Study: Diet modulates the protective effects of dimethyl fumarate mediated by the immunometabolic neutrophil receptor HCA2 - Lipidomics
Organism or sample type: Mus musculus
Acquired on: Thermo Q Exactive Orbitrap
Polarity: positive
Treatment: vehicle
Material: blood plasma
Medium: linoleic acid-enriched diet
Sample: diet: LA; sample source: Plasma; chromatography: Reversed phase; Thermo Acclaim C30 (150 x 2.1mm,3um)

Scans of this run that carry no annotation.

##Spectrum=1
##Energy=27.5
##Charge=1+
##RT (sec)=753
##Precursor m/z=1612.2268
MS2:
184.074=100,
185.077=5
//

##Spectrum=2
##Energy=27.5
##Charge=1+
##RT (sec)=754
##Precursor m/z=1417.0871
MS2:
144.060=9,
146.982=72,
556.113=9,
651.535=100,
652.537=96,
775.520=22,
776.525=30,
834.604=16,
835.610=15,
847.006=10
//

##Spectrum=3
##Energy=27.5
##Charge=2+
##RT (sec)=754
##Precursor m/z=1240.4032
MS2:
341.305=4,
629.556=10,
651.534=100,
652.537=29,
775.527=48,
776.530=15,
834.600=48,
835.607=13
//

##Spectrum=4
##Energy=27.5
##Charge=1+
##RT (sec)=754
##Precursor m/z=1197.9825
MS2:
91.950=48,
104.954=6,
274.177=6,
383.315=16,
405.299=16,
439.378=10,
441.079=6,
461.358=13,
550.790=7,
605.477=100,
615.498=86,
655.967=7
//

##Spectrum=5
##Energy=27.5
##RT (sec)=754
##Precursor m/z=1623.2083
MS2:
114.944=4,
117.677=4,
146.982=57,
184.074=100,
198.090=17,
216.820=6,
250.099=7,
310.515=8,
327.509=8,
507.103=10,
627.538=28,
628.546=20,
651.534=69,
652.539=46,
710.501=12,
751.528=29,
775.530=20,
776.532=23,
810.608=15,
811.605=15,
834.608=25,
835.608=15,
1040.724=10,
1389.184=12,
1561.229=11
//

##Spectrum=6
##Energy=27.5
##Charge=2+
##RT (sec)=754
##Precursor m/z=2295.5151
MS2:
689.325=20,
812.615=100,
834.595=32,
929.780=19,
1197.800=28,
1198.821=32,
1402.296=21,
1821.761=24,
1879.555=25,
3848.898=28
//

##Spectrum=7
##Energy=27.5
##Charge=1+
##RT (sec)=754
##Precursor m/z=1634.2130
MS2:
139.756=9,
146.982=57,
170.414=11,
180.902=10,
184.074=35,
193.968=11,
380.301=16,
481.683=14,
555.082=17,
624.568=16,
639.539=39,
640.540=32,
651.536=100,
652.537=59,
763.529=27,
775.528=32,
776.535=17,
834.602=26,
984.425=19
//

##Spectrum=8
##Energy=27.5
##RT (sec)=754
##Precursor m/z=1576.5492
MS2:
125.000=5,
146.982=7,
184.074=100,
185.077=8,
651.535=24,
652.539=12,
775.529=6,
776.532=5,
834.599=6,
1197.801=33,
1198.796=26,
1199.804=8
//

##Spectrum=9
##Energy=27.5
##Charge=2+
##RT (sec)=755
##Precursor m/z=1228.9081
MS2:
198.089=5,
212.675=5,
309.280=5,
322.480=6,
624.575=9,
627.536=22,
629.553=10,
651.534=100,
652.534=30,
725.646=7,
748.565=8,
751.534=22,
775.526=42,
776.540=19,
810.603=15,
811.607=11,
834.599=44,
835.611=15,
1038.346=8,
1053.860=7,
1521.692=9,
2061.581=8
//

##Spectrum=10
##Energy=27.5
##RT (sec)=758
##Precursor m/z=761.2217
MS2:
184.074=100,
185.078=10
//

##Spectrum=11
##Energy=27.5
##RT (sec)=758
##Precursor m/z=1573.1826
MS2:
125.000=5,
146.982=38,
184.074=100,
198.089=5,
579.539=9,
580.538=6,
601.516=15,
602.524=11,
605.553=7,
606.555=4,
627.533=16,
628.540=10,
725.514=10,
726.517=9,
751.526=12,
752.531=9,
784.588=10,
785.589=9,
810.601=13,
811.607=9
//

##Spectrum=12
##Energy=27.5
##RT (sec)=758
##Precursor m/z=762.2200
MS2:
184.074=100
//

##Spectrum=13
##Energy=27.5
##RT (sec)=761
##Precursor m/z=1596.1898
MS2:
125.848=5,
146.982=77,
182.957=7,
183.390=7,
184.073=39,
198.089=20,
202.613=7,
217.932=7,
255.062=9,
294.876=9,
412.426=9,
601.519=15,
605.550=18,
624.573=100,
625.588=49,
627.532=41,
628.541=25,
651.536=58,
665.437=12,
679.061=11,
722.565=13,
725.512=17,
748.562=75,
749.566=38,
751.530=31,
752.532=13,
775.523=13,
784.589=14,
807.642=16,
808.626=15,
810.607=23,
834.607=23
//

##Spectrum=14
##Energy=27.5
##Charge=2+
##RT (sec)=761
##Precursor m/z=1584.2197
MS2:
240.312=15,
383.310=14,
474.610=17,
526.773=20,
601.521=25,
605.548=26,
624.578=26,
627.536=75,
628.541=22,
722.549=34,
725.517=20,
736.543=20,
748.564=35,
751.530=55,
752.543=22,
781.631=21,
784.588=42,
788.605=22,
796.631=32,
810.600=100,
811.601=52,
1216.527=18,
2048.659=26,
2505.981=25
//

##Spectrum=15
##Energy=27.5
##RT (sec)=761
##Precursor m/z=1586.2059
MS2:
146.982=61,
184.074=100,
185.077=4,
198.090=10,
382.256=4,
579.541=6,
601.520=10,
602.521=6,
605.555=13,
606.556=9,
613.870=4,
627.534=49,
628.536=23,
725.514=12,
751.526=30,
752.532=13,
784.589=10,
810.601=35,
811.610=14,
1061.762=4,
1135.566=5,
1244.164=5
//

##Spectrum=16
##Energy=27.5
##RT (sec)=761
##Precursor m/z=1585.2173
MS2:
146.982=47,
184.074=100,
198.090=8,
492.293=4,
544.915=5,
579.537=5,
598.561=5,
601.527=5,
605.550=19,
627.536=41,
628.538=8,
722.543=7,
725.511=8,
741.060=5,
751.530=20,
752.536=6,
784.590=9,
810.600=30,
811.601=7
//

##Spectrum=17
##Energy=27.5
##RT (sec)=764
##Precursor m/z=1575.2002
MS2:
184.074=100
//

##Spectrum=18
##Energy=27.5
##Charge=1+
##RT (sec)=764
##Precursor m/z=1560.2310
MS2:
184.074=100
//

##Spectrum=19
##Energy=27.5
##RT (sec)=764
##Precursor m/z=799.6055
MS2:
86.097=4,
91.948=7,
91.954=7,
184.074=100,
185.077=14
//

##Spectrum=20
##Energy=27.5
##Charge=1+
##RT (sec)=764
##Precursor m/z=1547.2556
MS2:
184.074=100
//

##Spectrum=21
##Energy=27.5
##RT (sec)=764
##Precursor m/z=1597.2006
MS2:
132.343=8,
146.982=71,
149.712=11,
151.527=10,
166.546=11,
184.074=53,
198.090=22,
504.348=19,
605.552=33,
624.572=25,
627.535=100,
751.530=76,
810.602=43,
811.601=24,
838.281=16,
887.869=20,
1020.931=18
//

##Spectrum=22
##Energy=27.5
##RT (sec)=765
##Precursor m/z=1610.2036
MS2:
121.937=10,
123.319=9,
125.116=10,
130.675=9,
134.587=10,
138.100=8,
146.982=22,
184.074=100,
185.076=13,
204.096=11,
301.157=14,
309.456=13,
325.470=12,
330.850=11,
627.537=32,
661.676=18,
751.527=30,
795.880=24,
1436.613=23,
1582.856=21
//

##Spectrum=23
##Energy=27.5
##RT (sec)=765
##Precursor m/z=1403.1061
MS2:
119.879=56,
125.989=64,
146.982=74,
180.781=50,
396.684=62,
576.723=51,
627.532=84,
751.521=100,
1119.000=64,
1221.576=70
//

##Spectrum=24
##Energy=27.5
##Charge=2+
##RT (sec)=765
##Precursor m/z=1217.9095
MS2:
170.355=18,
185.807=17,
213.138=21,
265.487=19,
321.848=22,
355.138=20,
532.421=22,
605.551=29,
627.535=93,
628.545=30,
653.550=47,
751.530=82,
810.604=100,
811.608=45,
828.105=32,
836.619=42,
2046.217=33,
2299.860=31
//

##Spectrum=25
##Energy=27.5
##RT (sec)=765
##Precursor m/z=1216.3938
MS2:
91.952=100,
113.000=14,
146.982=18,
207.194=16,
367.135=18,
374.104=15,
627.531=17,
777.364=20,
1140.665=21
//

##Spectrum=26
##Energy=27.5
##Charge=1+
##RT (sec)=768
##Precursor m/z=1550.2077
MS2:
184.074=100
//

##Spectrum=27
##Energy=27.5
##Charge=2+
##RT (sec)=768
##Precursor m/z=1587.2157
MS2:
504.346=18,
506.361=6,
605.552=21,
606.556=10,
627.534=68,
628.536=25,
751.527=66,
752.530=29,
753.537=4,
788.618=46,
789.622=23,
800.623=4,
802.626=7,
810.601=100,
811.603=49,
812.607=8,
1193.904=5,
1194.414=4,
1577.205=7
//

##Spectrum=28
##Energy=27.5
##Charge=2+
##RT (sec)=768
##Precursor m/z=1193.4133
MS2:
184.074=100,
605.555=7,
627.534=24,
628.541=8,
751.528=19,
752.533=6,
788.618=12,
789.624=4,
810.600=25,
811.612=8
//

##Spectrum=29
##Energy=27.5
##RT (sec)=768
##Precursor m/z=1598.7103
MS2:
146.982=67,
184.074=10,
198.090=8,
467.256=6,
605.552=35,
627.534=100,
628.537=12,
751.527=59,
752.529=7,
810.600=58,
811.605=8
//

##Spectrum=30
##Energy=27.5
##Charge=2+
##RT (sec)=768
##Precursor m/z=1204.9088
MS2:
198.089=4,
605.553=32,
606.556=7,
627.534=100,
628.538=29,
751.527=75,
752.530=22,
810.601=86,
811.604=33
//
